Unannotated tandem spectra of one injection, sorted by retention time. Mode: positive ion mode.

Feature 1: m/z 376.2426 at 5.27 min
mz,rel. int.
85.105,84
86.113,73
94.067,86
97.061,82
123.022,64
149.061,64
169.058,86
169.074,82
171.118,59
177.019,77
179.052,64
185.025,73
195.940,59
208.119,77
233.018,66
258.129,86
258.219,89
265.083,61
284.088,61
291.123,68
300.180,68
352.684,73
357.058,82
357.269,100
360.192,68
367.219,64
374.236,61
376.244,66

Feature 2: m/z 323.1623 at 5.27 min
mz,rel. int.
84.954,20
93.071,17
97.104,20
107.055,15
133.057,16
135.091,15
153.050,15
157.077,21
176.087,29
177.089,19
187.070,17
192.096,16
203.105,17
223.074,23
240.237,33
245.069,17
251.122,15
269.113,19
285.106,16
292.164,15
304.154,18
307.211,16
312.117,22
312.924,19
317.179,19
321.110,19
321.212,22
323.167,100

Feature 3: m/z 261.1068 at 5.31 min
mz,rel. int.
99.118,38
113.062,33
207.097,25
209.094,33
227.059,16
230.124,16
234.227,22
243.183,20
247.118,30
250.148,21
259.160,16
261.111,100

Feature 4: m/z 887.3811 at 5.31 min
mz,rel. int.
151.112,27
181.053,21
211.060,20
237.082,27
237.119,20
290.138,22
323.187,20
327.126,22
337.132,21
351.144,20
362.982,21
371.147,22
377.141,20
416.169,20
452.175,22
488.354,21
510.741,22
527.273,22
554.289,24
570.340,24
583.980,24
589.252,21
679.022,25
753.311,26
796.480,20
883.472,21
883.554,21
887.386,100

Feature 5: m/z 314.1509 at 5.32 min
mz,rel. int.
119.089,29
121.105,29
125.096,26
130.094,29
143.113,37
146.056,34
149.059,50
149.080,29
173.135,23
192.035,29
203.119,22
217.018,30
230.151,38
231.207,37
240.115,33
259.167,23
267.198,29
267.801,22
268.264,100
269.907,22
270.283,23
277.093,29
277.126,34
278.225,24
294.148,45
295.223,23
299.139,34
304.102,27

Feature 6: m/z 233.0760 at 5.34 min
mz,rel. int.
101.056,18
123.026,22
133.100,14
186.009,17
189.036,22
194.129,19
201.111,14
233.076,100

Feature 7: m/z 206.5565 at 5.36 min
mz,rel. int.
105.033,100
105.065,25
106.038,47
135.039,22
151.070,23
160.992,18
161.989,17
178.984,32
179.004,53
185.110,26
194.818,16
195.049,76
196.090,9
197.016,66
198.014,31
204.055,31

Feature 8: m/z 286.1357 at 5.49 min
mz,rel. int.
93.069,46
98.974,46
107.086,24
113.060,100
133.100,24
144.020,28
146.998,21
149.132,25
149.172,24
161.030,21
162.131,24
163.144,53
175.150,59
177.003,21
190.988,85
201.165,21
208.993,56
221.103,21
232.993,53
240.121,27
251.008,52
257.227,44
259.231,21
263.124,64
264.124,24
269.013,31
275.071,46
275.132,54

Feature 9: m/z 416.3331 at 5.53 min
mz,rel. int.
85.112,14
149.136,14
163.150,11
192.952,17
207.100,13
209.152,14
242.165,12
245.115,13
245.147,11
247.143,12
248.130,11
251.081,14
269.171,20
275.111,18
279.199,14
281.142,11
283.088,14
283.189,12
284.117,11
311.168,13
347.170,16
371.190,12
372.107,13
377.164,14
397.341,12
406.131,12
414.327,12
416.335,100

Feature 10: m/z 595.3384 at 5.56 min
mz,rel. int.
109.100,20
191.101,21
194.094,20
207.146,37
223.109,21
225.113,27
227.113,25
251.126,20
275.121,27
283.149,39
307.152,24
313.174,26
319.251,25
320.219,20
337.103,34
343.104,21
351.186,34
381.229,20
393.212,25
394.271,24
411.175,20
465.210,20
507.323,20
525.908,22
574.854,26
578.301,21
593.330,50
595.346,100

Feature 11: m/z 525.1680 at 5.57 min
mz,rel. int.
107.085,30
184.096,14
189.115,14
213.113,15
217.117,13
229.071,17
241.076,15
241.110,14
249.138,17
255.207,13
263.093,18
287.093,16
293.206,16
297.124,14
305.096,16
347.118,18
355.227,14
394.180,15
403.138,15
415.129,15
482.243,15
503.021,14
510.269,14
515.306,14
518.512,15
522.301,17
523.320,28
525.174,100

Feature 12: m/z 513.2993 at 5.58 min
mz,rel. int.
137.057,21
145.102,20
153.087,23
167.109,20
218.113,23
245.153,21
264.189,25
265.106,23
266.031,20
275.115,21
291.150,21
328.175,20
332.112,27
343.255,23
359.138,20
371.189,27
373.225,28
398.191,27
399.229,23
439.339,20
467.261,100
468.271,26
469.143,22
469.270,24
497.227,34
497.391,21
511.288,50
513.299,76

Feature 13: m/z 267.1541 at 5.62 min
mz,rel. int.
141.993,17
157.104,10
157.994,11
173.129,11
180.177,4
185.054,11
191.073,8
209.192,8
227.257,10
249.146,15
249.185,11
250.148,9
267.158,100

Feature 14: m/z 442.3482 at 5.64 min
mz,rel. int.
85.029,7
85.043,4
97.100,5
144.100,4
145.052,4
171.113,4
179.060,3
209.158,3
213.943,4
216.139,4
231.095,4
233.119,4
237.116,4
243.068,4
245.227,4
263.268,3
271.044,4
307.072,3
325.224,5
329.010,3
349.207,4
383.273,3
389.222,3
391.741,5
427.746,4
440.341,4
440.739,4
442.355,100

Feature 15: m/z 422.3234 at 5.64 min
mz,rel. int.
85.030,14
95.085,13
126.105,15
137.140,11
159.133,14
165.102,15
180.141,14
187.115,14
217.195,12
224.970,12
231.068,11
235.112,12
236.111,14
240.906,12
248.171,11
267.156,12
269.116,14
270.117,13
275.075,12
301.102,12
311.218,14
320.298,21
321.299,14
343.123,11
343.208,13
375.114,15
419.418,16
422.327,100

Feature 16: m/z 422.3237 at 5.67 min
mz,rel. int.
95.085,18
96.086,19
109.100,16
125.096,22
162.099,19
164.151,22
167.099,27
179.177,16
236.129,24
245.302,19
246.990,21
251.107,16
291.072,18
310.206,16
313.212,16
318.155,22
321.307,16
340.149,21
353.144,18
362.224,26
365.084,17
379.209,19
380.300,16
387.213,18
402.695,22
405.153,18
420.176,17
422.326,100

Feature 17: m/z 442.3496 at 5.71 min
mz,rel. int.
85.026,10
107.084,5
129.079,5
135.114,5
144.108,6
145.052,9
148.121,5
149.061,5
154.079,5
165.087,7
177.125,5
209.054,5
211.095,5
231.020,6
233.073,6
249.129,6
283.213,5
296.174,6
297.158,5
297.244,5
347.215,5
351.193,6
352.706,6
373.723,7
412.242,5
412.748,5
440.242,6
442.354,100

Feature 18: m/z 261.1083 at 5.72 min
mz,rel. int.
101.047,63
113.063,66
181.083,91
183.174,54
194.916,100
197.183,100
216.139,97
220.124,71
221.112,43
255.089,54

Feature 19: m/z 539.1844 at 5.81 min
mz,rel. int.
95.049,8
151.100,8
185.127,9
197.110,8
207.138,10
227.113,8
228.132,9
231.177,10
253.112,10
263.077,10
264.157,9
267.156,11
307.082,9
345.195,8
348.186,9
351.253,11
357.148,9
367.207,9
367.252,9
375.257,13
376.662,9
399.214,8
501.293,9
521.383,13
535.892,18
536.381,11
537.334,17
539.191,100

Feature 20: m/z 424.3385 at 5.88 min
mz,rel. int.
85.013,14
85.027,14
95.071,12
109.062,18
125.100,18
157.087,12
217.102,12
231.137,17
241.140,14
241.991,14
245.143,14
263.230,12
265.134,16
279.231,12
282.321,22
283.179,16
283.316,16
316.112,14
323.172,13
351.132,12
369.134,17
387.176,18
387.223,15
388.139,14
405.162,43
408.155,15
422.344,24
424.342,100

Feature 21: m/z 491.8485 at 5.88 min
mz,rel. int.
89.065,69
183.132,55
191.037,63
209.039,59
213.112,53
233.206,55
239.085,55
243.098,86
261.109,51
263.163,98
266.963,61
275.193,65
278.197,51
282.312,100
299.076,63
315.213,88
319.200,53
335.192,51
357.870,51
379.712,51
380.233,71
415.262,53
444.277,53
448.244,57
451.361,57
465.801,53
471.336,57
489.344,88

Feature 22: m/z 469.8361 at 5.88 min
mz,rel. int.
89.062,27
97.100,25
109.102,27
121.101,26
133.086,27
135.081,25
169.094,21
206.106,24
229.143,23
242.285,26
245.046,23
257.054,21
262.130,32
274.057,23
299.269,24
313.215,21
336.875,21
337.126,23
355.114,26
358.220,35
358.714,27
374.210,24
455.296,25
457.726,22
459.837,24
460.739,26
467.328,24
469.842,100

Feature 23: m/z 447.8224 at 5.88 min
mz,rel. int.
127.117,19
178.133,20
187.145,15
191.086,15
193.129,19
209.163,17
227.040,16
245.052,21
279.235,16
290.233,17
315.125,23
318.265,16
351.076,19
362.166,17
369.150,15
387.180,18
392.149,20
403.353,17
405.168,16
406.900,16
414.743,23
423.166,16
428.181,19
429.183,16
436.829,22
444.150,19
446.147,15
447.826,100

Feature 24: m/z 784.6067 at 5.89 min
mz,rel. int.
176.153,8
206.172,8
267.129,9
269.089,9
274.094,10
277.182,10
282.314,10
301.158,9
327.194,8
333.179,10
338.174,8
341.092,9
355.204,8
373.202,9
409.189,8
427.222,8
439.234,9
474.428,8
497.732,8
511.334,11
567.854,9
584.147,9
599.207,9
771.388,9
781.420,12
781.478,14
782.437,13
784.611,100

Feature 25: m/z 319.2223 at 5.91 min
mz,rel. int.
91.056,17
93.068,15
108.089,14
133.095,24
139.105,26
169.109,16
173.110,16
178.157,12
188.073,12
207.077,20
214.140,10
240.114,16
245.080,14
270.122,16
273.079,24
275.163,26
275.196,9
279.201,9
283.188,17
285.109,13
295.080,20
296.159,17
297.174,18
301.170,17
301.215,18
302.225,19
319.223,100

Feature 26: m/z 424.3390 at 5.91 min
mz,rel. int.
83.087,10
105.069,8
111.080,11
128.055,9
135.062,9
144.103,8
162.068,9
174.039,8
181.133,9
193.154,9
209.108,9
221.227,8
223.981,9
231.088,8
236.986,8
255.123,9
304.167,12
307.126,9
319.050,9
351.133,9
387.147,21
389.267,8
405.162,36
405.295,9
406.175,14
406.258,8
407.165,10
424.341,100

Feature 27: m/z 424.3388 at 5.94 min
mz,rel. int.
85.028,25
107.083,16
109.091,13
111.118,11
127.115,12
137.135,12
149.087,14
175.073,13
239.088,15
240.985,12
241.066,12
276.218,16
279.261,12
288.109,15
345.253,13
351.125,23
352.148,13
357.290,13
365.132,12
365.284,17
369.146,30
370.203,12
371.131,13
389.132,17
403.149,14
405.159,43
405.268,15
424.341,100

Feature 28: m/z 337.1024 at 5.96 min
mz,rel. int.
133.109,10
133.975,10
195.130,13
200.981,16
221.126,10
231.055,7
235.135,9
257.173,9
267.048,11
267.152,12
273.119,13
295.098,12
307.169,7
319.232,7
320.229,12
320.821,5
322.210,10
328.031,10
335.220,24
337.102,100

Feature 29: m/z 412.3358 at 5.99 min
mz,rel. int.
85.030,72
126.062,50
135.121,80
137.135,74
147.122,78
162.987,56
177.127,70
191.040,54
213.154,78
223.189,52
224.104,74
252.206,59
275.084,76
281.209,65
300.263,59
301.091,52
325.051,63
325.170,100
334.909,70
351.245,54
353.151,63
353.265,67
367.210,61
372.103,59
393.322,54
409.247,65
410.198,70
410.325,63

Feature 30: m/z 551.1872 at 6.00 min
mz,rel. int.
93.071,28
149.061,100
150.061,38
153.097,29
155.106,32
167.111,23
183.122,28
193.082,70
201.114,39
216.045,25
225.145,27
247.071,26
264.156,26
273.024,28
280.895,28
283.115,23
301.181,24
323.187,26
410.182,30
438.208,27
468.268,24
495.789,28
523.174,25
532.242,32
548.885,31
549.260,33
549.329,43
549.391,25

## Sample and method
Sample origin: Homo sapiens
Acquired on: maXis
Method: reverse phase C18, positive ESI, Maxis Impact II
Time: Week 4
Clinical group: healthy
Material: skin swab, armpit
Project: Lululemon clothes study
Keywords: clothes, beauty
